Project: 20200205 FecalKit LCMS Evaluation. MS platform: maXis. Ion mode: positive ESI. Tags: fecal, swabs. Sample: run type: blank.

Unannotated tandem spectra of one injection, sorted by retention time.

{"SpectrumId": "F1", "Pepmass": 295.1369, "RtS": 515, "m_z": [295.140, 235.114, 238.096, 293.161, 293.123, 248.081, 197.018, 223.077, 169.022, 189.144, 196.080, 205.000, 236.124, 163.056, 205.057, 209.058, 97.075, 205.101, 203.012, 237.091, 261.094, 240.952, 235.068, 167.081, 124.054, 196.111, 191.041], "intensity": [100, 39, 28, 28, 25, 17, 14, 13, 12, 12, 11, 11, 11, 11, 11, 11, 11, 11, 10, 10, 10, 9, 8, 7, 6, 6, 5]}

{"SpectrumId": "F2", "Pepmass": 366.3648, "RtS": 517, "m_z": [366.368, 284.282, 80.917, 123.015, 181.850, 339.144, 291.151, 161.070, 307.110, 137.039, 209.061, 207.080, 136.023, 163.068, 125.068, 193.068, 251.110, 279.139, 347.174, 130.097, 182.100, 206.876, 364.177, 195.085, 237.095, 124.060, 285.285, 364.208], "intensity": [100, 37, 19, 16, 14, 13, 12, 12, 12, 12, 11, 11, 10, 10, 9, 9, 9, 9, 9, 9, 9, 9, 9, 9, 9, 8, 8, 8]}

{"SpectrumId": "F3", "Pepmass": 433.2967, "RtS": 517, "m_z": [433.291, 178.981, 164.965, 165.964, 291.142, 124.056, 199.976, 249.066, 210.972, 138.048, 90.943, 285.084, 342.157, 107.939, 266.123, 97.036, 148.996, 172.994, 377.208, 431.379, 298.086, 361.244, 196.960, 231.042, 263.993, 419.193, 194.968, 162.884], "intensity": [100, 34, 33, 19, 17, 14, 12, 12, 11, 11, 11, 11, 11, 10, 10, 10, 10, 10, 10, 10, 9, 9, 9, 9, 9, 9, 9, 9]}

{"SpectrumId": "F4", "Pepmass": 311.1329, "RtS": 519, "m_z": [309.158, 311.135, 309.119, 251.073, 221.094, 252.120, 237.095, 181.148, 101.031, 109.075, 149.104, 293.277, 98.040, 184.147, 111.053, 268.295, 275.264, 90.947, 107.019, 197.107, 278.203, 156.117, 198.170, 309.280, 91.020, 184.048, 209.173, 82.914], "intensity": [100, 80, 68, 39, 28, 26, 25, 22, 20, 20, 20, 20, 19, 19, 19, 18, 18, 17, 17, 17, 17, 16, 16, 16, 15, 15, 15, 15]}

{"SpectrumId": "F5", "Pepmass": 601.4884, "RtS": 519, "m_z": [601.485, 178.980, 194.973, 164.961, 210.974, 249.062, 180.957, 598.287, 195.974, 223.084, 297.118, 124.059, 253.132, 385.200, 181.063, 228.981, 281.092, 125.037, 598.395, 599.304, 519.862, 132.962, 212.987, 213.141, 235.122, 307.142, 398.230, 483.082], "intensity": [100, 51, 30, 26, 18, 15, 15, 13, 12, 11, 11, 10, 10, 9, 9, 9, 9, 8, 8, 8, 8, 7, 7, 7, 7, 7, 7, 7]}

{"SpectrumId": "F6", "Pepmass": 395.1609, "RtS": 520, "m_z": [393.211, 395.158, 393.269, 123.017, 337.127, 335.108, 216.830, 279.146, 140.052, 266.831, 347.172, 282.833, 139.014, 245.767, 172.947, 333.273, 107.942, 126.950, 111.052, 173.110, 221.097, 320.183, 138.033, 190.880, 210.097, 263.109, 243.823, 349.281], "intensity": [100, 27, 23, 20, 17, 16, 15, 15, 14, 14, 14, 13, 13, 12, 12, 12, 11, 11, 11, 11, 11, 11, 11, 11, 10, 10, 10, 10]}

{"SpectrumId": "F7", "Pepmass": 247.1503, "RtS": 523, "m_z": [124.061, 247.151, 125.065, 165.092, 148.063, 189.096, 206.121, 149.072, 80.916, 125.090], "intensity": [100, 18, 10, 7, 6, 4, 3, 2, 2, 1]}

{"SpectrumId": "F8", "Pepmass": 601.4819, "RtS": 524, "m_z": [601.489, 164.966, 194.976, 180.959, 178.981, 599.245, 184.872, 123.013, 196.958, 196.993, 599.343, 250.065, 449.300, 197.974, 195.974, 491.937, 599.137, 200.936, 599.424, 598.312, 197.059, 431.048, 268.072, 357.130, 438.798, 539.025, 404.188, 448.055], "intensity": [100, 27, 26, 22, 22, 16, 13, 11, 11, 10, 8, 8, 8, 8, 7, 7, 7, 7, 7, 6, 6, 6, 6, 6, 6, 6, 6, 6]}

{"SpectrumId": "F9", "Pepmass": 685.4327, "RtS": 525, "m_z": [685.436, 683.329, 183.045, 504.667, 389.288, 407.286, 506.154, 191.085, 445.122, 521.240, 123.011, 316.204, 281.048, 368.151, 683.396, 439.266, 389.119, 293.094, 193.175, 345.982, 569.487, 226.936, 255.123, 269.069, 342.766, 411.183, 443.129, 516.230], "intensity": [100, 32, 26, 22, 20, 19, 18, 17, 16, 16, 15, 15, 14, 14, 14, 14, 13, 13, 12, 12, 12, 12, 12, 12, 12, 12, 12, 12]}

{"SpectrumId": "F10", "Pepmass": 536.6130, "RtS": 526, "m_z": [536.607, 195.086, 419.230, 198.845, 341.956, 219.083, 278.090, 253.139, 393.771, 307.112, 397.259, 174.076, 335.288, 220.085, 421.225, 310.095, 346.772, 348.296, 481.857, 80.916, 238.837, 389.301, 265.007, 330.152, 339.135, 123.052, 208.987, 365.846], "intensity": [100, 9, 8, 7, 7, 7, 7, 7, 7, 6, 6, 6, 6, 6, 6, 6, 6, 6, 6, 5, 5, 5, 5, 5, 5, 5, 5, 5]}

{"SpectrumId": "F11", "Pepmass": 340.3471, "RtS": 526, "m_z": [338.332, 340.346, 321.303, 303.293, 97.072, 81.039, 322.306, 135.094, 83.053, 128.081, 85.070, 142.101, 226.200, 111.091, 304.298, 121.075, 95.055, 114.066, 240.219, 100.047, 125.071, 109.073, 338.161, 149.109, 113.104, 163.126, 323.304, 125.108], "intensity": [100, 40, 34, 8, 8, 8, 8, 7, 6, 6, 5, 5, 5, 5, 5, 4, 4, 4, 4, 4, 3, 3, 3, 3, 3, 3, 3, 2]}

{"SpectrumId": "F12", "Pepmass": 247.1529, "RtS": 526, "m_z": [124.061, 125.064, 247.153, 206.121, 148.063, 149.067, 165.095, 80.918, 126.066, 240.863, 231.128, 107.033, 204.960, 153.068], "intensity": [100, 12, 10, 8, 4, 3, 3, 2, 2, 1, 1, 1, 1, 1]}

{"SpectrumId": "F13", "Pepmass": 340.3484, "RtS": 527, "m_z": [338.332, 340.346, 321.306, 83.054, 303.292, 111.088, 322.307, 95.055, 114.063, 125.071, 125.106, 97.071, 123.089, 198.164, 135.090, 81.039, 128.082, 139.086, 142.099, 85.069, 111.052, 283.272, 109.073, 338.290, 79.023, 156.113, 268.247, 163.126], "intensity": [100, 89, 17, 10, 9, 9, 8, 7, 5, 5, 5, 4, 4, 4, 4, 4, 4, 4, 3, 3, 3, 3, 3, 3, 2, 2, 2, 2]}

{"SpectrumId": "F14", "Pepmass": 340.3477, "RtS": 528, "m_z": [340.348, 338.332, 321.302, 83.053, 303.296, 114.063, 97.071, 111.089, 322.304, 135.092, 109.072, 254.235, 125.109, 123.091, 305.304, 149.108, 268.248, 88.044, 95.056, 282.258, 304.293, 184.153, 81.040, 226.191, 265.092, 85.070, 209.061, 107.056], "intensity": [100, 65, 9, 6, 6, 4, 4, 4, 4, 4, 3, 3, 3, 2, 2, 2, 2, 2, 2, 2, 2, 2, 2, 2, 1, 1, 1, 1]}

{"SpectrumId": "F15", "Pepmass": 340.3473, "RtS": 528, "m_z": [340.348, 338.331, 321.304, 111.090, 97.073, 322.306, 83.055, 135.093, 303.294, 100.048, 121.075, 85.070, 170.131, 123.093, 212.183, 198.167, 254.233, 114.064, 125.107, 282.264, 80.916, 95.055, 109.071, 139.129, 137.109, 142.099, 323.309, 213.193], "intensity": [100, 50, 8, 4, 4, 3, 3, 3, 3, 3, 3, 2, 2, 2, 2, 2, 2, 2, 2, 2, 2, 2, 2, 1, 1, 1, 1, 1]}

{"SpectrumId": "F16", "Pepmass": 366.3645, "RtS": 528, "m_z": [366.365, 349.340, 237.098, 97.072, 209.064, 97.038, 83.054, 95.057, 331.324, 350.347, 109.071, 128.085, 198.165, 226.198, 82.914, 335.174, 137.109, 139.085, 123.019, 181.064, 80.916, 114.063, 310.301, 332.329, 297.282, 142.099, 284.275, 137.034], "intensity": [100, 13, 11, 9, 9, 9, 8, 8, 8, 7, 7, 7, 6, 6, 6, 6, 5, 5, 5, 5, 5, 5, 5, 5, 5, 4, 4, 4]}

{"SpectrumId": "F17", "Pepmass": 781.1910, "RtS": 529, "m_z": [781.190, 385.181, 460.178, 470.375, 481.252, 357.149, 137.081, 209.059, 562.620, 353.341, 438.831, 150.070, 163.049, 226.883, 309.081, 372.073, 404.208, 778.625, 271.105, 181.067, 239.120, 726.314, 737.982, 772.257, 281.119, 363.270, 193.063, 355.129], "intensity": [100, 17, 17, 16, 16, 14, 14, 14, 14, 14, 13, 13, 12, 12, 12, 12, 12, 12, 12, 11, 11, 11, 11, 11, 11, 11, 11, 11]}

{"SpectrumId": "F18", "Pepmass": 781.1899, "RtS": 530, "m_z": [781.193, 437.210, 778.608, 371.094, 184.870, 538.869, 505.094, 779.180, 410.226, 356.071, 194.975, 489.222, 325.132, 779.637, 166.107, 777.556, 161.109, 317.116, 744.936, 130.032, 196.968, 270.986, 113.034, 333.313, 399.189, 433.398, 123.014, 239.108], "intensity": [100, 10, 10, 9, 8, 7, 6, 6, 6, 6, 6, 6, 6, 6, 5, 5, 5, 5, 5, 5, 5, 5, 5, 5, 5, 5, 4, 4]}

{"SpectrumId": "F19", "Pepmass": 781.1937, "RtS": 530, "m_z": [781.190, 371.091, 446.112, 445.108, 224.050, 373.093, 299.046, 355.062, 123.018, 239.077, 178.972, 313.105, 778.626, 339.117, 341.008, 778.558, 181.144, 433.209, 228.982, 281.035, 372.087, 645.143, 414.232, 465.249, 729.525, 111.089, 266.984, 779.446], "intensity": [100, 7, 5, 4, 4, 4, 3, 3, 3, 3, 3, 3, 3, 3, 3, 3, 3, 3, 2, 2, 2, 2, 2, 2, 2, 2, 2, 2]}

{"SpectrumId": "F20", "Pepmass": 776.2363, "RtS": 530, "m_z": [371.091, 281.035, 356.066, 223.048, 341.005, 372.098, 266.987, 299.046, 355.063, 429.071, 774.642, 184.875, 359.018, 225.016, 207.012, 409.164, 307.114, 446.101, 404.271, 184.998, 339.040, 347.166, 300.065, 445.113, 275.068, 504.104, 210.067, 256.108], "intensity": [100, 79, 74, 70, 66, 54, 53, 52, 47, 45, 43, 40, 40, 38, 36, 35, 34, 34, 33, 32, 31, 31, 30, 30, 28, 28, 28, 26]}

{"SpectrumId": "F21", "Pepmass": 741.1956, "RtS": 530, "m_z": [299.047, 147.042, 281.036, 503.096, 429.089, 505.118, 341.009, 149.022, 504.123, 355.063, 238.985, 301.056, 325.973, 239.091, 225.024, 196.841, 400.980, 416.037, 653.228, 404.744, 570.866, 739.652, 111.092, 221.070, 326.974, 75.012, 411.186, 575.309], "intensity": [100, 49, 49, 46, 38, 29, 27, 23, 23, 20, 19, 19, 18, 18, 17, 16, 15, 14, 14, 14, 14, 14, 13, 13, 12, 12, 12, 12]}

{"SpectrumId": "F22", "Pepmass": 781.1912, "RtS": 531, "m_z": [781.191, 223.047, 372.094, 371.096, 505.097, 355.058, 267.996, 225.030, 266.994, 282.034, 284.803, 356.061, 447.101, 360.022, 448.111, 284.994, 281.039, 300.045, 503.103, 504.110, 237.099, 429.076, 358.063, 373.095, 359.013, 357.048, 286.996, 467.808], "intensity": [100, 4, 3, 3, 2, 2, 2, 2, 2, 2, 2, 2, 2, 2, 2, 2, 2, 2, 2, 1, 1, 1, 1, 1, 1, 1, 1, 1]}

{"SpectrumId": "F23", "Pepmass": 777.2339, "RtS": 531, "m_z": [371.093, 355.060, 445.114, 266.985, 372.092, 359.026, 299.046, 297.071, 281.038, 284.998, 341.012, 429.088, 223.048, 282.036, 283.015, 356.059, 268.963, 430.090, 447.107, 147.043, 357.058, 503.100, 239.081, 383.157, 279.150, 326.953, 149.023, 224.045], "intensity": [100, 84, 75, 67, 64, 47, 46, 44, 37, 36, 36, 32, 31, 28, 28, 27, 25, 25, 22, 21, 20, 19, 19, 18, 17, 16, 16, 16]}

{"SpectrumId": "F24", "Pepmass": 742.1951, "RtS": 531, "m_z": [299.052, 281.038, 504.100, 147.043, 239.080, 429.080, 503.108, 341.007, 359.023, 149.022, 355.059, 505.099, 282.040, 415.030, 207.019, 327.955, 356.068, 346.966, 221.066, 283.035, 431.082, 301.052, 345.146, 342.008, 266.986, 167.034, 238.988, 431.134], "intensity": [100, 94, 58, 53, 46, 46, 40, 37, 36, 36, 34, 29, 29, 28, 26, 22, 21, 21, 20, 20, 19, 18, 17, 14, 13, 13, 13, 12]}

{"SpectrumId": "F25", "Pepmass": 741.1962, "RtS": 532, "m_z": [299.049, 503.102, 429.083, 281.036, 355.063, 301.046, 300.052, 504.111, 221.066, 359.020, 147.042, 149.023, 341.009, 505.115, 282.042, 430.080, 238.987, 239.078, 283.035, 415.030, 207.019, 356.064, 284.995, 431.083, 369.126, 266.987, 295.088, 224.970], "intensity": [100, 56, 56, 36, 32, 24, 23, 23, 19, 19, 18, 18, 18, 17, 17, 16, 16, 15, 14, 12, 12, 12, 11, 11, 10, 9, 9, 8]}

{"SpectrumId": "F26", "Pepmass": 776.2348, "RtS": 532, "m_z": [281.038, 371.094, 266.985, 355.062, 223.048, 356.062, 359.017, 207.013, 299.046, 445.114, 372.089, 429.081, 446.115, 225.028, 297.071, 430.080, 285.996, 285.000, 300.049, 341.006, 504.116, 519.126, 149.019, 282.038, 374.089, 360.023, 147.045, 415.037], "intensity": [100, 94, 85, 74, 68, 66, 56, 54, 54, 53, 50, 37, 35, 32, 29, 29, 29, 28, 26, 26, 23, 22, 21, 21, 21, 20, 20, 20]}

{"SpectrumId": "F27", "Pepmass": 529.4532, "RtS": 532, "m_z": [529.458, 190.883, 184.870, 271.109, 196.843, 527.442, 223.076, 82.916, 80.916, 139.050, 252.114, 181.064, 180.945, 281.791, 127.052, 305.955, 99.018, 111.091, 285.112, 97.035, 206.880, 526.612, 227.116, 267.140, 301.965, 360.325, 423.331, 307.104], "intensity": [100, 44, 23, 20, 19, 18, 18, 17, 16, 14, 13, 12, 10, 10, 10, 9, 9, 9, 9, 9, 9, 9, 9, 8, 8, 8, 8, 8]}

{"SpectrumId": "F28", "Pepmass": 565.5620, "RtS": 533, "m_z": [282.265, 310.300, 312.308, 184.862, 230.911, 563.322, 341.149, 507.310, 281.280, 300.305, 226.945, 397.203, 277.111, 186.051, 294.126, 302.788, 309.318, 332.836, 117.065, 123.009, 563.242, 407.125, 216.902, 250.062, 342.768, 563.390, 111.052, 402.728], "intensity": [100, 82, 22, 20, 18, 18, 18, 18, 16, 16, 16, 15, 13, 12, 12, 12, 12, 12, 12, 12, 12, 11, 11, 11, 11, 11, 11, 11]}

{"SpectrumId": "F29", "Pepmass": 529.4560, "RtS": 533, "m_z": [529.457, 527.446, 527.291, 137.034, 80.916, 305.127, 360.983, 181.068, 527.220, 185.080, 239.155, 361.022, 473.248, 335.133, 526.296, 179.082, 276.141, 169.026, 225.129, 325.146, 385.164, 471.878, 143.062, 257.224, 157.045, 184.869, 216.907, 226.937], "intensity": [100, 28, 26, 19, 18, 14, 14, 13, 12, 11, 11, 11, 11, 11, 11, 10, 10, 10, 9, 9, 9, 9, 9, 9, 8, 8, 8, 8]}

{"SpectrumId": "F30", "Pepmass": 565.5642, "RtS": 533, "m_z": [565.569, 310.299, 282.266, 299.293, 312.319, 365.184, 123.014, 563.292, 311.290, 563.381, 309.323, 313.319, 135.059, 327.345, 203.086, 153.138, 563.222, 281.283, 323.129, 182.875, 138.038, 151.052, 179.049, 562.630, 186.867, 267.164, 393.211, 516.370], "intensity": [100, 91, 73, 40, 37, 25, 24, 23, 23, 21, 19, 18, 17, 17, 17, 17, 17, 16, 16, 15, 14, 14, 14, 14, 14, 14, 14, 14]}

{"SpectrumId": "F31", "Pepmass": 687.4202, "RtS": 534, "m_z": [687.417, 685.439, 267.104, 684.320, 123.020, 685.578, 217.924, 648.412, 684.407, 443.115, 685.340, 381.170, 120.985, 312.135, 415.929, 520.091, 190.878, 124.023, 342.184, 382.169, 152.981, 335.862, 377.169, 207.046, 317.129, 363.230, 642.467, 98.896], "intensity": [100, 20, 10, 9, 9, 8, 8, 8, 8, 8, 7, 6, 6, 6, 6, 5, 5, 5, 5, 5, 5, 5, 5, 5, 5, 5, 5, 5]}

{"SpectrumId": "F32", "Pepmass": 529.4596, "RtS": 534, "m_z": [529.453, 190.885, 80.916, 388.798, 177.065, 510.792, 255.100, 221.101, 470.218, 216.906, 527.956, 151.048, 219.051, 383.134, 403.020, 527.260, 237.094, 377.990, 457.379, 409.215, 456.751, 179.050, 351.168, 284.141, 372.886, 506.131, 97.071, 333.158], "intensity": [100, 38, 19, 17, 15, 15, 15, 14, 14, 13, 13, 13, 13, 13, 13, 13, 13, 13, 13, 12, 12, 12, 12, 12, 12, 12, 11, 11]}

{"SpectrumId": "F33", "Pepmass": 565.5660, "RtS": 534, "m_z": [282.265, 310.295, 565.570, 563.385, 209.062, 352.787, 299.298, 283.268, 197.057, 311.303, 151.126, 342.764, 547.496, 509.235, 156.935, 122.013, 265.089, 293.124, 563.309, 90.945, 335.186, 505.318, 85.070, 309.320, 151.050, 184.872, 453.723, 178.975], "intensity": [100, 98, 80, 33, 26, 23, 22, 20, 20, 18, 16, 16, 16, 15, 15, 14, 14, 14, 14, 14, 14, 14, 13, 13, 13, 13, 13, 12]}

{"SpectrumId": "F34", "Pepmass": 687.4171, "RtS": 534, "m_z": [687.418, 685.438, 685.579, 109.073, 329.146, 425.217, 685.350, 285.092, 385.173, 90.947, 280.155, 237.099, 136.979, 243.119, 647.132, 317.087, 363.163, 409.187, 549.312, 148.989, 200.932, 235.896, 336.215, 111.053, 233.150, 352.165, 383.030, 369.177], "intensity": [100, 13, 8, 8, 7, 5, 5, 4, 4, 4, 4, 4, 4, 4, 4, 4, 4, 4, 4, 4, 4, 4, 4, 4, 4, 4, 4, 3]}

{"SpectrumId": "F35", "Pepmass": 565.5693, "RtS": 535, "m_z": [310.302, 565.563, 282.266, 281.279, 311.302, 299.292, 312.320, 283.265, 342.762, 360.753, 123.017, 350.202, 531.509, 139.129, 283.105, 562.525, 563.338, 187.011, 307.138, 431.254, 309.314, 209.091, 217.066, 563.435, 261.062, 358.952, 171.042, 282.306], "intensity": [100, 97, 83, 34, 33, 25, 24, 21, 18, 18, 17, 15, 15, 14, 14, 13, 13, 13, 13, 13, 13, 12, 12, 12, 12, 12, 12, 12]}

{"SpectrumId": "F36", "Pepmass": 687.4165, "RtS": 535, "m_z": [687.418, 685.439, 125.106, 191.004, 284.803, 341.134, 383.177, 255.103, 407.291, 685.365, 685.561, 205.035, 385.152, 684.372, 626.511, 214.975, 684.614, 111.024, 117.066, 527.458, 213.114, 270.304, 527.129, 123.015, 289.045, 352.134, 505.420, 564.991], "intensity": [100, 22, 7, 7, 6, 6, 5, 5, 5, 5, 5, 5, 4, 4, 4, 4, 4, 4, 4, 4, 4, 4, 4, 3, 3, 3, 3, 3]}

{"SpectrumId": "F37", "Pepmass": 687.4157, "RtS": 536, "m_z": [687.418, 685.443, 123.015, 685.323, 355.060, 184.871, 165.038, 240.146, 418.190, 349.181, 351.818, 96.891, 683.324, 181.061, 403.188, 407.297, 311.133, 551.372, 251.079, 549.496, 293.957, 347.173, 255.108, 313.152, 430.087, 439.225, 449.305, 207.079], "intensity": [100, 76, 39, 27, 21, 19, 17, 17, 16, 16, 16, 15, 15, 15, 14, 14, 13, 13, 12, 12, 12, 12, 11, 11, 11, 11, 11, 11]}

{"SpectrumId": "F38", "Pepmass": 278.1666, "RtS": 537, "m_z": [278.163, 149.000, 195.116, 238.245, 183.015, 124.994, 233.041, 237.138, 162.067, 189.068, 205.062, 220.133, 192.989, 219.078, 221.102, 254.055, 189.038, 219.040, 80.915, 216.907, 276.124], "intensity": [100, 69, 55, 42, 39, 38, 38, 38, 37, 36, 32, 32, 30, 29, 29, 29, 28, 27, 26, 25, 21]}

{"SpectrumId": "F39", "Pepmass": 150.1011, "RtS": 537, "m_z": [135.081, 94.121, 130.996, 140.926, 127.948, 132.934, 80.910], "intensity": [100, 79, 64, 61, 59, 49, 48]}

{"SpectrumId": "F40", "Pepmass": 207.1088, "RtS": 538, "m_z": [207.106, 165.092, 124.060, 166.078, 148.066, 125.067, 138.032, 80.917, 126.949, 89.030, 145.094, 83.031, 120.027, 83.019, 189.091, 149.036], "intensity": [100, 64, 22, 21, 20, 8, 6, 5, 5, 5, 5, 4, 4, 4, 4, 4]}

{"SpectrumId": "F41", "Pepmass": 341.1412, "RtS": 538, "m_z": [339.333, 341.146, 322.308, 304.296, 111.091, 83.054, 339.237, 107.936, 339.131, 97.072, 129.089, 205.180, 323.313, 119.062, 339.100, 100.049, 114.065, 178.143, 280.101, 339.172, 281.129, 303.305, 82.043, 149.111, 305.291, 90.945, 196.993, 170.133], "intensity": [100, 29, 15, 12, 10, 9, 9, 7, 7, 7, 7, 7, 6, 6, 5, 5, 5, 5, 4, 4, 4, 4, 4, 4, 4, 4, 4, 4]}

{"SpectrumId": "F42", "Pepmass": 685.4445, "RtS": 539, "m_z": [685.445, 407.305, 80.915, 209.059, 266.140, 385.175, 421.211, 555.401, 683.320, 248.087, 683.386, 151.047, 646.984, 520.264, 683.520, 341.158, 417.221, 425.868, 324.973, 503.772, 359.131, 195.072, 339.258, 137.029, 174.042, 150.956, 212.076, 226.934], "intensity": [100, 25, 24, 18, 17, 17, 16, 16, 16, 15, 15, 15, 15, 14, 14, 14, 14, 13, 13, 13, 12, 12, 12, 12, 12, 11, 11, 11]}

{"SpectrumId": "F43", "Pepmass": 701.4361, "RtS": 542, "m_z": [701.435, 123.016, 329.153, 364.779, 251.186, 655.151, 351.164, 121.041, 280.191, 395.183, 541.469, 355.062, 699.348, 327.132, 533.394, 605.405, 178.983, 455.146, 521.151, 163.053, 172.961, 207.017, 431.011, 477.244, 229.088, 253.090, 256.987, 347.171], "intensity": [100, 18, 12, 11, 10, 10, 9, 9, 9, 8, 8, 8, 8, 8, 8, 8, 7, 7, 7, 7, 7, 7, 7, 7, 7, 7, 7, 7]}

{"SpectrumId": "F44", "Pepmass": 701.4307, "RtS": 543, "m_z": [701.432, 453.208, 699.539, 297.062, 124.065, 364.184, 699.477, 194.090, 190.878, 220.999, 316.833, 140.044, 197.066, 250.891, 111.062, 640.940, 533.216, 411.265, 166.035, 216.895, 385.086, 521.322, 180.085, 325.106, 461.100, 567.287, 565.131, 589.500], "intensity": [100, 8, 6, 6, 5, 5, 5, 5, 5, 5, 5, 5, 5, 5, 4, 4, 4, 4, 4, 4, 4, 4, 4, 4, 4, 4, 4, 4]}

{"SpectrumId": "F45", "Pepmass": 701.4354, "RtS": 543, "m_z": [701.430, 698.491, 699.577, 546.872, 359.107, 309.115, 531.116, 269.082, 699.374, 195.080, 699.316, 276.156, 391.268, 132.962, 179.082, 698.349, 121.026, 220.929, 195.098, 323.165, 327.132, 344.878, 484.957, 197.059, 268.966, 535.257, 175.013, 183.043], "intensity": [100, 7, 6, 5, 5, 5, 5, 5, 5, 4, 4, 4, 4, 4, 4, 4, 4, 4, 3, 3, 3, 3, 3, 3, 3, 3, 3, 3]}

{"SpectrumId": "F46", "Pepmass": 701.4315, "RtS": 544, "m_z": [701.433, 283.104, 135.090, 365.197, 351.172, 355.071, 699.547, 207.010, 386.187, 297.069, 137.031, 611.455, 342.147, 541.918, 682.052, 200.874, 223.043, 272.965, 469.319, 553.521, 137.044, 164.905, 289.029, 369.154, 162.894, 179.047, 303.121, 374.852], "intensity": [100, 6, 6, 6, 5, 5, 5, 4, 4, 4, 4, 4, 4, 4, 4, 4, 4, 4, 4, 4, 4, 4, 4, 4, 4, 4, 4, 4]}

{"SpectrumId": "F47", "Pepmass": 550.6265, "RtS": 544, "m_z": [550.627, 298.332, 299.337, 80.915, 98.063, 249.094, 533.297, 547.234, 493.231, 199.148, 225.094, 462.372, 332.946, 111.053, 304.814, 353.148, 433.063, 438.743, 244.837, 284.796, 379.280, 381.141, 548.498, 210.096, 218.124, 267.096, 313.194, 400.807], "intensity": [100, 12, 3, 2, 2, 2, 2, 2, 1, 1, 1, 1, 1, 1, 1, 1, 1, 1, 1, 1, 1, 1, 1, 1, 1, 1, 1, 1]}

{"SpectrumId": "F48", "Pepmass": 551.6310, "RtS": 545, "m_z": [551.630, 298.336, 299.342, 549.342, 235.111, 549.298, 299.102, 102.985, 229.070, 352.782, 124.993, 549.235, 276.869, 449.172, 121.078, 329.142, 175.093, 191.168, 510.974, 239.109, 269.070, 339.171, 481.144, 284.988, 294.092, 311.075, 382.064, 472.190], "intensity": [100, 16, 8, 6, 6, 6, 3, 3, 3, 3, 3, 3, 3, 3, 3, 3, 3, 3, 3, 3, 3, 3, 3, 3, 3, 3, 3, 3]}

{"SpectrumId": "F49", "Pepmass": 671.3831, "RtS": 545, "m_z": [671.388, 669.528, 507.410, 669.379, 611.355, 341.146, 669.336, 613.556, 311.294, 385.195, 301.100, 311.131, 394.300, 196.084, 365.177, 329.146, 397.191, 498.231, 265.098, 143.043, 235.115, 340.223, 140.991, 205.065, 227.078, 279.106, 363.130, 405.956], "intensity": [100, 18, 14, 13, 12, 12, 12, 12, 12, 11, 10, 10, 10, 9, 9, 9, 9, 9, 9, 8, 8, 8, 8, 8, 8, 8, 8, 8]}

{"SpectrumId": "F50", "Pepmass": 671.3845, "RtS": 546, "m_z": [671.383, 184.867, 669.346, 369.172, 598.410, 311.295, 669.524, 457.339, 96.896, 438.888, 501.388, 169.066, 443.212, 335.206, 362.114, 399.160, 241.083, 507.412, 269.056, 357.153, 111.017, 309.075, 495.230, 90.946, 343.217, 472.035, 486.383, 333.272], "intensity": [100, 6, 5, 4, 4, 4, 3, 3, 3, 3, 3, 3, 3, 3, 3, 3, 3, 3, 3, 3, 3, 3, 3, 2, 2, 2, 2, 2]}

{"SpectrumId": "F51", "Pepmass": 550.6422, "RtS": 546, "m_z": [298.335, 299.336, 163.046, 267.109, 216.892, 276.866, 231.118, 229.912, 221.172, 151.134, 239.106, 532.001, 351.132, 216.973, 219.041, 289.863, 343.879, 489.285, 139.046, 281.152, 544.871, 281.037, 331.171, 195.046, 333.155, 110.975, 249.087, 276.161], "intensity": [100, 34, 19, 18, 16, 16, 15, 14, 13, 13, 13, 13, 13, 12, 12, 12, 12, 12, 12, 12, 12, 12, 12, 11, 11, 11, 11, 11]}
